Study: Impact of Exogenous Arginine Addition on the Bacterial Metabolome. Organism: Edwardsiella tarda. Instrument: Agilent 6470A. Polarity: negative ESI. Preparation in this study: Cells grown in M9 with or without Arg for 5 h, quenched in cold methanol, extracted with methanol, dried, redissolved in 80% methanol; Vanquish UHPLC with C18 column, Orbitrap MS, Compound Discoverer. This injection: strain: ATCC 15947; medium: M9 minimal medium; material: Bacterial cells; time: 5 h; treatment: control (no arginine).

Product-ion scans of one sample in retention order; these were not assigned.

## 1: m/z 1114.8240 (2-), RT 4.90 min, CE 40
1) [1031.303,100.00]
2) [1031.804,67.38]
3) [950.275,38.09]
4) [1032.309,33.28]
5) [950.771,28.25]
6) [221.508,18.27]
7) [981.294,17.54]
8) [221.066,15.71]
9) [981.802,15.45]
10) [243.048,15.39]
11) [387.092,14.37]
12) [225.037,14.33]
13) [951.285,13.27]
14) [181.011,11.98]
15) [383.118,11.96]
16) [545.176,11.69]
17) [982.293,9.89]
18) [161.044,8.64]

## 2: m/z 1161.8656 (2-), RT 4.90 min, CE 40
1) [1111.321,100.00]
2) [1051.328,93.79]
3) [383.119,85.10]
4) [1051.830,68.70]
5) [1111.817,61.67]
6) [221.066,60.89]
7) [1061.311,50.63]
8) [1152.337,49.19]
9) [970.305,48.22]
10) [1152.837,42.37]
11) [545.172,41.25]
12) [970.802,35.74]
13) [1102.324,34.83]
14) [707.225,34.14]
15) [1052.323,33.84]
16) [161.044,28.06]
17) [1061.813,22.90]
18) [1112.311,22.14]

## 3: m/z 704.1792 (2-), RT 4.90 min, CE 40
1) [1373.394,100.00]
2) [181.011,94.24]
3) [387.092,89.36]
4) [243.048,88.96]
5) [626.172,83.06]
6) [225.037,77.98]
7) [99.007,77.49]
8) [1253.346,62.45]
9) [113.023,59.18]
10) [153.016,51.95]
11) [405.101,51.46]
12) [549.142,49.22]
13) [139.000,46.90]
14) [545.143,45.21]
15) [567.154,43.92]
16) [1153.319,41.21]
17) [195.027,40.60]
18) [303.454,32.54]

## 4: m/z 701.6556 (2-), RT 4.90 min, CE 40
1) [99.007,100.00]
2) [591.627,45.02]
3) [651.646,38.94]
4) [541.615,36.01]
5) [592.131,31.27]
6) [701.660,25.90]
7) [218.228,23.83]
8) [652.143,22.35]
9) [641.634,20.94]
10) [218.201,16.85]
11) [642.137,11.32]
12) [642.636,10.45]
13) [570.621,10.36]
14) [760.138,10.33]
15) [601.639,9.56]
16) [1084.238,8.82]
17) [922.198,8.50]
18) [172.954,8.45]

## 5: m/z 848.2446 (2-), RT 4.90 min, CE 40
1) [788.222,100.00]
2) [707.197,52.54]
3) [738.214,50.05]
4) [788.723,42.60]
5) [738.714,21.31]
6) [140.010,17.48]
7) [707.696,16.86]
8) [243.049,13.05]
9) [181.011,12.81]
10) [798.211,12.76]
11) [221.066,10.60]
12) [383.120,10.49]
13) [688.210,10.40]
14) [387.090,10.09]
15) [405.101,10.08]
16) [225.038,9.57]
17) [657.192,9.20]
18) [117.018,8.89]

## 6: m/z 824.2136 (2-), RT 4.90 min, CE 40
1) [718.186,100.00]
2) [718.687,80.08]
3) [243.048,55.18]
4) [181.011,53.71]
5) [303.441,47.24]
6) [714.142,42.26]
7) [774.144,40.89]
8) [117.018,39.45]
9) [1535.452,38.21]
10) [1287.281,35.89]
11) [223.364,34.06]
12) [266.427,31.30]
13) [139.000,30.74]
14) [196.534,28.17]

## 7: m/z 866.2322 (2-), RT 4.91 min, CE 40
1) [788.222,100.00]
2) [866.245,57.76]
3) [707.199,40.14]
4) [788.727,37.65]
5) [756.202,32.86]
6) [738.215,27.17]
7) [181.011,27.08]
8) [221.066,26.34]
9) [806.215,22.20]
10) [225.037,21.47]
11) [243.048,21.23]
12) [675.169,17.91]
13) [815.733,17.52]
14) [405.101,17.33]
15) [817.736,15.47]
16) [387.091,14.42]
17) [383.121,13.96]
18) [549.144,13.51]

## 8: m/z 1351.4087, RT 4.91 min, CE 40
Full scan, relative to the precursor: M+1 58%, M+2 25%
1) [383.119,100.00]
2) [1351.406,76.81]
3) [221.066,75.83]
4) [113.023,45.46]
5) [1251.391,40.92]
6) [545.172,36.04]
7) [101.023,35.50]
8) [161.044,32.96]
9) [179.055,21.52]
10) [131.034,20.58]
11) [143.034,15.50]
12) [263.077,12.34]
13) [1231.365,11.78]
14) [1031.331,11.67]
15) [119.034,10.83]
16) [707.226,9.67]
17) [125.023,9.44]
18) [1333.396,8.86]

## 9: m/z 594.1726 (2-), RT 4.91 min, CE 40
1) [99.007,100.00]
2) [484.143,65.09]
3) [383.119,37.52]
4) [221.066,23.46]
5) [545.172,19.95]
6) [101.023,19.54]
7) [382.112,19.23]
8) [113.023,18.69]
9) [484.644,17.93]
10) [403.116,14.21]
11) [454.133,12.30]
12) [161.044,11.79]
13) [807.242,11.54]
14) [119.034,11.13]
15) [463.138,10.64]
16) [89.023,9.28]
17) [707.227,8.67]
18) [869.277,8.53]

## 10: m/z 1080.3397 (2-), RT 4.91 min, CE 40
1) [970.304,100.00]
2) [1029.791,87.14]
3) [1030.293,82.14]
4) [383.119,79.13]
5) [970.799,71.50]
6) [221.066,60.44]
7) [889.277,53.06]
8) [545.172,44.25]
9) [1071.308,42.99]
10) [979.784,41.19]
11) [1030.794,35.92]
12) [980.284,34.39]
13) [707.225,32.33]
14) [1020.795,31.24]
15) [161.044,29.03]
16) [1070.796,26.04]
17) [889.777,25.87]
18) [1021.300,25.19]

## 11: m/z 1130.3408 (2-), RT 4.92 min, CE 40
1) [1130.342,100.00]
2) [1080.332,98.83]
3) [1080.832,68.99]
4) [383.119,43.16]
5) [970.303,40.23]
6) [221.066,36.45]
7) [545.172,26.68]
8) [970.801,22.49]
9) [889.276,22.01]
10) [707.225,19.85]
11) [1081.330,18.68]
12) [161.044,17.25]
13) [1071.324,16.61]
14) [869.282,14.77]
15) [1020.311,12.74]
16) [1121.331,11.56]
17) [1071.829,10.13]
18) [889.775,10.02]

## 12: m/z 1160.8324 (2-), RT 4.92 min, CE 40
1) [1160.834,100.00]
2) [1110.820,93.46]
3) [1111.318,80.84]
4) [1060.809,42.35]
5) [383.119,41.24]
6) [1152.324,32.52]
7) [221.066,32.23]
8) [1151.828,32.19]
9) [1061.311,31.38]
10) [1111.812,29.30]
11) [545.172,23.64]
12) [1051.330,22.87]
13) [1101.819,22.22]
14) [182.021,21.37]
15) [1051.823,21.22]
16) [1102.319,17.10]
17) [707.225,17.07]
18) [161.044,16.09]

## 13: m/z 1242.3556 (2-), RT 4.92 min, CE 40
1) [1242.350,100.00]
2) [1191.849,88.43]
3) [1192.339,77.10]
4) [1141.841,39.58]
5) [1232.847,37.13]
6) [1192.831,32.52]
7) [1233.352,30.88]
8) [1142.334,28.25]
9) [383.119,22.39]
10) [1182.843,20.41]
11) [221.066,18.36]
12) [1183.334,16.31]
13) [1233.839,15.58]
14) [182.021,13.56]
15) [1091.832,13.01]
16) [1142.826,12.02]
17) [545.171,11.56]
18) [1092.329,8.70]

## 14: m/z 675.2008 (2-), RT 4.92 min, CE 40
1) [565.169,100.00]
2) [99.007,94.19]
3) [484.143,48.44]
4) [383.119,44.85]
5) [675.198,35.08]
6) [515.161,34.16]
7) [565.671,31.27]
8) [545.172,29.27]
9) [463.138,28.69]
10) [221.066,27.91]
11) [113.023,27.76]
12) [101.023,26.54]
13) [161.045,19.96]
14) [707.225,18.76]
15) [454.133,14.01]
16) [484.645,13.16]
17) [179.055,12.92]
18) [544.164,12.50]

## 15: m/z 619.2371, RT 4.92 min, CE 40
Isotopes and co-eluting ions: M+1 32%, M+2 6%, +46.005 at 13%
1) [128.034,100.00]
2) [619.237,53.27]
3) [146.045,24.62]
4) [102.055,17.24]
5) [232.109,10.71]
6) [601.226,8.59]
7) [257.078,7.02]
8) [275.089,6.94]
9) [239.067,5.34]
10) [490.194,4.88]
11) [343.140,4.82]
12) [188.119,3.94]
13) [127.050,3.70]
14) [82.029,3.08]
15) [195.076,2.79]
16) [84.044,2.60]
17) [472.184,2.60]
18) [213.088,2.38]

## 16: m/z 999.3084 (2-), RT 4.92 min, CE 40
1) [999.300,100.00]
2) [889.276,84.28]
3) [889.776,49.66]
4) [808.250,49.24]
5) [383.119,44.60]
6) [221.066,32.89]
7) [808.750,26.22]
8) [545.172,26.03]
9) [948.765,24.45]
10) [949.267,19.90]
11) [990.297,18.81]
12) [707.226,18.49]
13) [839.267,17.87]
14) [161.044,17.63]
15) [898.757,13.87]
16) [939.287,13.32]
17) [140.010,13.28]
18) [869.278,11.50]

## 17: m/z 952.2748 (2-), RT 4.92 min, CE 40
1) [869.248,100.00]
2) [869.752,55.76]
3) [788.222,44.36]
4) [819.241,33.52]
5) [788.723,17.48]
6) [819.747,15.54]
7) [243.047,13.77]
8) [221.065,12.72]
9) [181.011,12.11]
10) [225.038,10.17]
11) [303.448,9.96]
12) [387.091,9.86]
13) [383.120,9.51]
14) [405.102,9.08]
15) [870.256,7.93]
16) [153.016,7.77]
17) [139.000,7.76]
18) [545.173,6.05]

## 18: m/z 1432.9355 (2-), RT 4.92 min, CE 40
1) [1351.408,100.00]
2) [1513.461,86.08]
3) [383.119,65.82]
4) [1514.447,47.12]
5) [1352.407,45.51]
6) [545.172,42.43]
7) [707.224,35.40]
8) [221.066,35.28]
9) [869.284,27.95]
10) [1189.357,25.46]
11) [1515.472,17.81]
12) [1251.402,16.94]
13) [1353.418,15.27]
14) [1413.455,14.29]
15) [1031.334,13.65]
16) [303.443,11.26]
17) [263.077,10.78]
18) [546.174,9.38]

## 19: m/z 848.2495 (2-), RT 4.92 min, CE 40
1) [788.222,100.00]
2) [707.197,51.76]
3) [738.214,44.26]
4) [788.726,36.47]
5) [738.712,16.08]
6) [243.047,15.54]
7) [140.010,15.19]
8) [181.011,14.73]
9) [707.698,14.21]
10) [225.037,11.02]
11) [387.089,10.04]
12) [153.016,9.89]
13) [798.215,9.75]
14) [221.066,9.45]
15) [117.018,9.23]
16) [139.000,8.49]
17) [798.715,8.34]
18) [657.188,7.94]

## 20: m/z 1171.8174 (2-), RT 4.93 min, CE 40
1) [1121.811,100.00]
2) [1122.302,66.45]
3) [1071.797,38.84]
4) [383.118,33.14]
5) [1112.802,32.49]
6) [1162.800,32.13]
7) [182.021,31.89]
8) [1072.305,31.59]
9) [1163.311,30.25]
10) [1062.302,28.31]
11) [1112.333,27.82]
12) [221.066,25.81]
13) [1011.779,25.48]
14) [1122.794,24.88]
15) [961.773,22.15]
16) [1062.808,18.25]
17) [1061.786,18.13]
18) [348.047,17.37]

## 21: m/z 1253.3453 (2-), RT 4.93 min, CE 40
1) [1253.343,100.00]
2) [1202.842,48.90]
3) [1203.332,43.82]
4) [1153.326,23.40]
5) [182.021,19.20]
6) [1193.833,19.09]
7) [1194.317,18.62]
8) [1243.840,16.71]
9) [383.117,15.87]
10) [221.066,15.61]
11) [1244.335,15.33]
12) [1152.831,14.26]
13) [1203.844,12.30]
14) [268.058,12.08]
15) [348.045,11.35]
16) [1092.805,11.19]
17) [303.448,10.01]
18) [1183.806,9.26]

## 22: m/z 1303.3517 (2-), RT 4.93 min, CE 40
1) [1303.354,100.00]
2) [1294.344,69.43]
3) [1294.849,41.09]
4) [1253.362,21.25]
5) [242.043,19.19]
6) [182.021,16.77]
7) [1285.342,11.43]
8) [1193.348,11.13]
9) [383.117,10.98]
10) [1253.841,9.67]
11) [1295.359,8.91]
12) [1285.858,8.64]
13) [1234.838,8.59]
14) [303.445,8.26]
15) [268.058,7.93]
16) [1244.348,7.78]
17) [1043.297,7.52]
18) [221.065,7.46]

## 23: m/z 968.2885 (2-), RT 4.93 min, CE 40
1) [918.279,100.00]
2) [968.288,82.13]
3) [808.249,65.28]
4) [918.779,57.76]
5) [383.119,52.15]
6) [727.223,39.87]
7) [221.066,37.70]
8) [808.749,33.08]
9) [545.172,30.71]
10) [707.225,23.35]
11) [909.273,22.97]
12) [161.044,19.04]
13) [727.724,18.14]
14) [858.257,16.87]
15) [869.279,15.92]
16) [909.774,12.20]
17) [758.240,11.60]
18) [959.282,11.28]

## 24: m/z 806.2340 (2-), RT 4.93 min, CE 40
1) [756.226,100.00]
2) [646.197,94.58]
3) [806.233,62.89]
4) [565.169,51.27]
5) [383.119,50.20]
6) [756.728,43.43]
7) [545.172,33.30]
8) [646.697,31.62]
9) [221.066,31.08]
10) [747.221,29.30]
11) [113.023,27.91]
12) [696.206,25.29]
13) [707.224,23.88]
14) [161.044,22.66]
15) [596.189,22.20]
16) [544.163,20.91]
17) [179.055,18.40]
18) [625.190,16.37]

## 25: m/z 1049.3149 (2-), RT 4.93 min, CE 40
1) [1049.311,100.00]
2) [999.305,88.57]
3) [999.805,64.60]
4) [889.276,50.15]
5) [383.119,49.41]
6) [221.066,34.84]
7) [545.172,29.05]
8) [808.249,27.56]
9) [889.776,25.07]
10) [707.225,22.78]
11) [990.299,21.03]
12) [161.044,17.81]
13) [1000.303,17.15]
14) [869.279,15.52]
15) [990.801,13.34]
16) [808.748,13.04]
17) [939.285,12.99]
18) [179.055,11.27]

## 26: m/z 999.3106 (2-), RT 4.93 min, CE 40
1) [889.276,100.00]
2) [948.766,65.61]
3) [383.119,62.90]
4) [808.250,59.24]
5) [889.775,56.91]
6) [949.265,52.40]
7) [221.066,46.17]
8) [898.757,39.78]
9) [545.172,35.99]
10) [140.011,31.89]
11) [899.259,29.23]
12) [808.748,27.30]
13) [949.765,26.79]
14) [990.288,26.29]
15) [707.227,24.44]
16) [161.044,24.37]
17) [848.752,18.65]
18) [839.267,18.40]

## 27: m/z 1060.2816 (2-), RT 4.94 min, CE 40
1) [1060.282,100.00]
2) [950.275,50.24]
3) [1051.277,38.06]
4) [950.775,32.50]
5) [1051.777,27.71]
6) [1010.267,22.33]
7) [869.250,20.94]
8) [1000.278,15.54]
9) [383.119,14.47]
10) [1010.774,13.64]
11) [900.263,11.87]
12) [242.042,11.65]
13) [869.748,11.57]
14) [182.021,11.39]
15) [1000.784,10.52]
16) [221.066,10.07]
17) [181.011,8.14]
18) [1042.261,7.90]

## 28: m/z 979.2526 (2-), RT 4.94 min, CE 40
1) [979.257,100.00]
2) [869.249,66.70]
3) [140.011,46.70]
4) [970.252,36.13]
5) [869.750,33.06]
6) [788.222,26.56]
7) [929.244,26.12]
8) [970.748,20.65]
9) [919.258,20.39]
10) [383.119,13.71]
11) [929.746,13.53]
12) [242.043,13.34]
13) [919.758,12.18]
14) [182.021,12.01]
15) [788.724,11.81]
16) [221.066,11.55]
17) [819.240,11.47]
18) [181.011,11.04]

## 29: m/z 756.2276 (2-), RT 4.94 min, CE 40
1) [646.197,100.00]
2) [565.169,56.79]
3) [756.226,48.19]
4) [383.119,34.96]
5) [596.188,32.59]
6) [646.698,30.08]
7) [221.066,26.59]
8) [545.172,23.44]
9) [113.023,23.07]
10) [544.165,19.98]
11) [707.226,16.35]
12) [161.044,16.33]
13) [535.158,14.09]
14) [565.671,13.39]
15) [696.203,12.43]
16) [869.278,11.72]
17) [747.220,10.77]
18) [596.690,9.94]

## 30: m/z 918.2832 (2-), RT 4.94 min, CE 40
1) [808.250,100.00]
2) [918.271,96.39]
3) [727.223,58.40]
4) [383.119,55.76]
5) [808.748,51.22]
6) [867.738,43.33]
7) [221.066,40.53]
8) [868.241,31.69]
9) [817.730,31.52]
10) [545.172,30.30]
11) [140.011,28.32]
12) [758.242,26.56]
13) [707.224,23.74]
14) [727.725,22.94]
15) [161.044,22.35]
16) [818.230,18.54]
17) [909.269,17.66]
18) [767.721,14.70]

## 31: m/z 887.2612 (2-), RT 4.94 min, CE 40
1) [837.253,100.00]
2) [727.223,82.42]
3) [887.259,69.97]
4) [646.196,49.12]
5) [383.119,48.36]
6) [837.752,44.73]
7) [221.066,34.18]
8) [545.172,30.03]
9) [727.724,27.08]
10) [828.247,23.69]
11) [707.226,21.85]
12) [161.044,20.90]
13) [777.229,19.56]
14) [677.216,19.15]
15) [869.279,16.17]
16) [625.191,14.62]
17) [646.698,13.37]
18) [565.169,12.74]

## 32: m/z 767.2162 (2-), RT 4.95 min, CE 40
1) [707.196,100.00]
2) [657.186,63.09]
3) [626.168,58.15]
4) [707.699,33.25]
5) [657.687,21.72]
6) [181.011,17.13]
7) [626.671,16.41]
8) [113.023,15.84]
9) [117.018,14.93]
10) [243.048,14.11]
11) [576.160,12.15]
12) [387.091,11.81]
13) [225.037,11.47]
14) [405.100,10.71]
15) [221.066,9.94]
16) [153.016,9.74]
17) [139.000,9.22]
18) [383.120,9.05]

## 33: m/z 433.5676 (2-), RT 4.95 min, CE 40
1) [111.019,100.00]
2) [78.958,43.38]
3) [433.570,14.84]
4) [211.000,13.76]
5) [562.121,8.97]
6) [96.969,8.17]
7) [303.440,7.09]
8) [695.854,6.38]
9) [756.110,4.58]
10) [110.034,3.86]
11) [295.273,3.86]
12) [152.472,3.56]
13) [180.146,3.50]
14) [475.222,3.46]
15) [66.365,3.38]
16) [80.010,3.22]
17) [115.754,3.16]

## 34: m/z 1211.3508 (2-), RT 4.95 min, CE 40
1) [1211.356,100.00]
2) [1091.291,28.44]
3) [1161.357,22.94]
4) [991.276,15.73]
5) [1161.850,15.15]
6) [181.011,13.31]
7) [383.119,13.28]
8) [387.090,11.38]
9) [243.048,10.36]
10) [221.066,10.19]
11) [405.101,9.45]
12) [225.038,9.06]
13) [1193.329,8.72]
14) [545.171,8.03]
15) [1051.325,7.38]
16) [567.156,5.51]
17) [707.222,5.13]
18) [829.228,4.98]

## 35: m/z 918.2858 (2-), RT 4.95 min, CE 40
1) [808.250,100.00]
2) [867.738,75.59]
3) [727.223,60.80]
4) [868.240,54.48]
5) [383.119,53.49]
6) [808.748,48.43]
7) [817.730,48.02]
8) [221.066,43.10]
9) [140.011,38.76]
10) [545.172,34.17]
11) [818.230,30.90]
12) [758.241,26.84]
13) [161.044,23.82]
14) [727.724,23.38]
15) [767.722,22.33]
16) [909.262,21.58]
17) [707.225,20.79]
18) [868.743,18.58]

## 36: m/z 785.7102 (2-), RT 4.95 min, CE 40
1) [736.704,100.00]
2) [686.696,77.93]
3) [140.011,60.45]
4) [737.203,44.02]
5) [576.665,42.65]
6) [687.197,30.40]
7) [182.021,25.44]
8) [787.211,24.41]
9) [242.044,22.74]
10) [727.693,22.24]
11) [668.181,21.01]
12) [830.236,19.07]
13) [383.119,19.02]
14) [113.023,17.07]
15) [221.066,13.64]
16) [1154.347,13.38]
17) [555.661,13.29]
18) [677.692,11.58]

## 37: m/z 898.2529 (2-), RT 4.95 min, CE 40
1) [788.221,100.00]
2) [788.723,47.71]
3) [707.196,44.60]
4) [898.253,33.35]
5) [838.231,31.05]
6) [738.216,30.22]
7) [181.011,18.09]
8) [383.119,15.32]
9) [225.037,14.95]
10) [707.701,14.70]
11) [243.048,14.61]
12) [838.731,14.06]
13) [221.066,12.92]
14) [738.713,12.63]
15) [387.092,10.64]
16) [405.101,10.31]
17) [139.000,9.69]
18) [153.015,9.16]

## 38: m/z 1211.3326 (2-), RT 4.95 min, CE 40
1) [1091.293,100.00]
2) [1161.358,87.45]
3) [991.277,63.55]
4) [1161.848,55.97]
5) [181.011,54.62]
6) [383.119,53.82]
7) [387.090,45.66]
8) [243.049,40.34]
9) [405.101,40.29]
10) [1193.323,35.67]
11) [221.066,34.51]
12) [545.171,34.19]
13) [225.037,33.51]
14) [1051.330,23.51]
15) [567.154,22.70]
16) [265.032,21.90]
17) [1202.351,21.86]
18) [707.225,18.88]

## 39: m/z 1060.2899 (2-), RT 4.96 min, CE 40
1) [1060.285,100.00]
2) [950.275,66.55]
3) [950.775,40.38]
4) [1051.280,32.32]
5) [869.248,24.87]
6) [1000.284,24.33]
7) [1051.774,24.30]
8) [1010.269,19.13]
9) [900.265,17.30]
10) [1000.781,16.65]
11) [383.118,15.61]
12) [218.455,15.06]
13) [869.753,14.04]
14) [221.066,11.73]
15) [243.048,10.81]
16) [1001.270,10.78]
17) [242.044,10.75]
18) [1010.782,10.27]

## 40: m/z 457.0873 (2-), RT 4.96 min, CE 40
1) [125.034,100.00]
2) [134.046,51.07]
3) [78.958,37.28]
4) [303.446,34.74]
5) [695.300,23.96]
6) [211.000,11.55]
7) [84.864,11.36]
8) [72.992,10.96]
9) [104.535,10.85]
10) [166.971,9.87]
11) [86.848,9.48]

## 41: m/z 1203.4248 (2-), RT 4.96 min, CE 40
1) [1203.409,100.00]
2) [214.071,10.02]
3) [280.043,8.86]
4) [688.218,4.75]
5) [1109.884,3.26]
6) [1194.428,3.04]
7) [646.208,2.82]
8) [221.006,2.77]
9) [1194.918,2.61]
10) [216.051,2.43]
11) [177.016,2.40]
12) [1110.380,2.11]
13) [887.268,2.02]
14) [186.076,1.80]
15) [300.072,1.61]
16) [1195.406,1.53]
17) [198.040,1.47]
18) [449.178,1.40]

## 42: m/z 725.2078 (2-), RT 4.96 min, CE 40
1) [565.169,100.00]
2) [383.119,55.62]
3) [675.199,52.25]
4) [484.143,42.90]
5) [545.172,39.87]
6) [221.066,34.62]
7) [565.671,30.42]
8) [725.205,28.15]
9) [707.227,27.64]
10) [463.137,27.15]
11) [113.023,26.98]
12) [101.023,23.47]
13) [515.160,22.68]
14) [535.158,20.02]
15) [666.197,18.09]
16) [161.044,17.60]
17) [615.177,16.16]
18) [675.699,15.37]

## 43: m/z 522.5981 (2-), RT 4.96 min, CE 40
1) [128.034,100.00]
2) [146.045,25.61]
3) [102.055,14.69]
4) [505.157,12.23]
5) [136.039,10.30]
6) [275.088,6.98]
7) [239.067,6.29]
8) [257.078,6.09]
9) [127.050,3.79]
10) [247.071,3.54]
11) [394.125,3.21]
12) [100.003,3.00]
13) [213.087,2.98]
14) [195.077,2.76]
15) [78.958,2.21]
16) [84.044,2.14]
17) [169.097,2.06]
18) [118.050,2.06]

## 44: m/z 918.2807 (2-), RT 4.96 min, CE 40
1) [867.738,100.00]
2) [808.250,88.10]
3) [817.731,70.52]
4) [868.240,69.44]
5) [140.011,57.98]
6) [383.119,57.82]
7) [727.223,50.76]
8) [808.743,42.83]
9) [221.066,39.53]
10) [818.230,36.05]
11) [545.172,31.10]
12) [868.740,26.66]
13) [182.021,25.37]
14) [758.240,25.37]
15) [767.720,24.85]
16) [707.225,24.24]
17) [161.044,23.19]
18) [858.740,21.50]

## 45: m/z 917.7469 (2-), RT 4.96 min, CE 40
1) [867.738,100.00]
2) [917.746,92.63]
3) [817.730,68.99]
4) [140.011,52.54]
5) [808.250,45.46]
6) [868.238,42.60]
7) [383.119,36.52]
8) [727.224,30.93]
9) [221.066,30.71]
10) [767.722,30.05]
11) [545.172,24.08]
12) [818.230,23.57]
13) [182.021,19.84]
14) [808.737,19.52]
15) [908.739,19.01]
16) [161.044,17.54]
17) [830.231,15.54]
18) [858.735,15.54]

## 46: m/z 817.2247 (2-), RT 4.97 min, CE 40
1) [707.196,100.00]
2) [626.169,43.70]
3) [707.697,37.87]
4) [757.203,21.04]
5) [817.224,19.78]
6) [657.189,19.13]
7) [181.011,18.55]
8) [243.049,13.82]
9) [113.023,13.35]
10) [139.000,12.67]
11) [626.670,12.35]
12) [657.687,11.91]
13) [221.066,10.75]
14) [225.037,9.97]
15) [383.120,9.48]
16) [405.100,9.30]
17) [153.016,8.97]
18) [387.091,7.45]

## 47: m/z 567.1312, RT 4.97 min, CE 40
1) [78.958,100.00]
2) [158.924,29.74]
3) [402.994,17.76]
4) [96.968,16.69]
5) [128.034,14.51]
6) [301.041,8.70]
7) [111.019,8.62]
8) [272.956,7.15]
9) [323.028,6.23]
10) [384.983,5.40]
11) [438.088,5.00]
12) [546.241,4.68]
13) [150.016,4.26]
14) [385.170,3.88]
15) [136.039,3.49]
16) [176.935,3.29]
17) [88.039,3.11]
18) [127.050,2.94]

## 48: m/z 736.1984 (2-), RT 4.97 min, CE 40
1) [626.168,100.00]
2) [545.142,53.56]
3) [626.671,35.38]
4) [576.162,23.40]
5) [181.011,19.51]
6) [676.180,16.48]
7) [545.641,15.44]
8) [113.023,15.31]
9) [243.048,14.58]
10) [139.000,13.20]
11) [153.016,12.44]
12) [736.205,11.77]
13) [405.102,11.75]
14) [383.120,10.92]
15) [387.092,10.26]
16) [664.202,8.17]
17) [225.037,7.89]
18) [221.066,7.76]

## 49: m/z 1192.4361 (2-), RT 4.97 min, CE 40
1) [1192.441,100.00]
2) [214.071,15.60]
3) [216.051,4.61]
4) [300.072,3.16]
5) [198.040,2.45]
6) [1183.933,2.44]
7) [1183.438,2.33]
8) [1092.910,1.99]
9) [186.076,1.74]
10) [1093.410,1.37]
11) [258.062,1.26]
12) [215.074,1.23]
13) [1184.424,1.15]
14) [298.220,1.08]
15) [298.095,1.02]
16) [318.083,0.97]
17) [1155.441,0.93]
18) [1099.392,0.88]

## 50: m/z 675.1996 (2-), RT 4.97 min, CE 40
1) [565.170,100.00]
2) [99.007,92.33]
3) [484.143,47.56]
4) [383.119,45.48]
5) [515.161,31.23]
6) [221.066,30.47]
7) [545.171,29.49]
8) [565.671,29.42]
9) [675.200,28.49]
10) [113.023,25.98]
11) [101.023,24.73]
12) [463.138,23.84]
13) [707.226,20.57]
14) [161.044,15.05]
15) [454.133,13.01]
16) [535.158,12.73]
17) [484.645,12.25]
18) [179.055,11.33]

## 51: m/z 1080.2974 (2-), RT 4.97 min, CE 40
1) [1080.305,100.00]
2) [1029.791,96.97]
3) [1030.292,80.18]
4) [979.784,53.22]
5) [1030.794,39.31]
6) [980.283,39.11]
7) [383.119,33.74]
8) [221.066,27.39]
9) [1071.297,24.08]
10) [929.773,22.51]
11) [182.021,20.61]
12) [1020.790,20.52]
13) [970.792,19.84]
14) [545.172,18.07]
15) [1070.795,17.75]
16) [970.304,17.50]
17) [1021.289,16.15]
18) [980.782,15.48]

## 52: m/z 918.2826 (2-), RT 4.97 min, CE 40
1) [867.738,100.00]
2) [817.730,68.26]
3) [868.239,65.67]
4) [808.250,61.13]
5) [140.011,51.66]
6) [383.119,43.58]
7) [727.223,36.43]
8) [221.066,35.25]
9) [808.744,34.57]
10) [818.231,33.54]
11) [767.723,31.76]
12) [545.172,25.20]
13) [182.021,24.16]
14) [858.737,19.69]
15) [909.252,19.24]
16) [161.045,17.90]
17) [242.043,17.88]
18) [868.743,17.60]

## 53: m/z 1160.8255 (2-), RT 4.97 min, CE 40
1) [1160.832,100.00]
2) [1111.315,89.63]
3) [1110.819,89.53]
4) [1060.809,57.99]
5) [1061.309,44.79]
6) [1111.812,36.96]
7) [1152.319,35.43]
8) [383.119,33.96]
9) [221.066,30.99]
10) [1151.827,29.05]
11) [182.021,24.74]
12) [1101.817,24.07]
13) [1061.809,22.07]
14) [545.172,19.30]
15) [1102.314,17.96]
16) [1051.810,17.74]
17) [1010.799,16.03]
18) [707.227,15.18]

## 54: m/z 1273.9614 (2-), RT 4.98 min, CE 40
1) [1273.963,100.00]
2) [214.071,23.97]
3) [1192.439,18.74]
4) [1192.934,13.33]
5) [217.798,12.42]
6) [216.051,6.99]
7) [1193.427,5.92]
8) [300.073,5.54]
9) [1264.945,4.76]
10) [1264.452,4.52]
11) [1213.435,3.28]
12) [198.040,3.18]
13) [1265.444,3.18]
14) [186.076,2.72]
15) [258.062,2.61]
16) [1214.422,2.41]
17) [1213.958,2.41]
18) [318.083,1.93]

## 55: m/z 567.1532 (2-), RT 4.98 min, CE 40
1) [567.150,100.00]
2) [78.958,65.09]
3) [158.924,26.12]
4) [402.995,14.88]
5) [96.968,9.76]
6) [111.019,9.43]
7) [128.034,9.24]
8) [731.311,8.73]
9) [272.957,8.10]
10) [301.041,5.95]
11) [546.241,5.21]
12) [385.172,4.89]
13) [384.985,4.77]
14) [323.028,4.63]
15) [176.935,3.26]
16) [219.124,3.25]
17) [305.017,3.21]
18) [403.182,3.19]

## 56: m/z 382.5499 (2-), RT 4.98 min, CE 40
1) [78.958,100.00]
2) [134.046,36.30]
3) [220.326,28.42]
4) [382.551,14.89]
5) [686.143,11.33]
6) [96.968,7.99]
7) [509.912,5.65]
8) [732.848,5.27]
9) [264.109,4.84]
10) [58.298,4.66]
11) [97.221,4.53]

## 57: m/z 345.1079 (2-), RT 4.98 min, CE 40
1) [128.034,100.00]
2) [309.115,49.49]
3) [303.450,36.57]
4) [275.089,24.89]
5) [232.110,24.26]
6) [146.045,22.77]
7) [309.616,22.47]
8) [69.622,21.23]
9) [343.142,20.74]
10) [60.519,18.42]
11) [239.690,18.26]
12) [147.690,18.12]
13) [64.976,16.52]
14) [102.016,16.22]
15) [74.238,16.10]
16) [75.666,15.87]
17) [84.196,15.78]
18) [78.267,14.81]

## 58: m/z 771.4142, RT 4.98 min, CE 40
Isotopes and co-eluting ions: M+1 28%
1) [218.906,100.00]
2) [771.424,42.14]
3) [96.008,18.62]
4) [721.298,17.11]
5) [350.788,17.10]
6) [289.191,16.31]
7) [303.247,15.76]
8) [173.792,15.48]

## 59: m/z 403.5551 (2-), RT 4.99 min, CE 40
1) [78.958,100.00]
2) [267.233,44.90]
3) [134.046,34.25]
4) [221.409,25.49]
5) [403.554,11.76]
6) [152.995,11.06]
7) [96.969,9.92]
8) [227.556,9.52]
9) [109.193,9.07]
10) [59.078,8.94]
11) [446.396,8.56]
12) [97.429,7.68]
13) [64.222,7.34]

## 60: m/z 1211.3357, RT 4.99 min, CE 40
1) [221.156,100.00]
2) [85.028,90.43]
3) [113.023,87.40]
4) [221.065,61.87]
5) [140.010,60.69]
6) [101.023,60.35]
7) [127.039,56.15]
8) [991.270,53.47]
9) [1091.302,50.98]
10) [383.119,48.80]
11) [296.008,48.24]
12) [99.007,44.65]
13) [181.011,44.12]
14) [225.038,41.04]
15) [153.016,35.86]
16) [243.048,35.18]
17) [829.222,34.77]
18) [131.033,29.83]
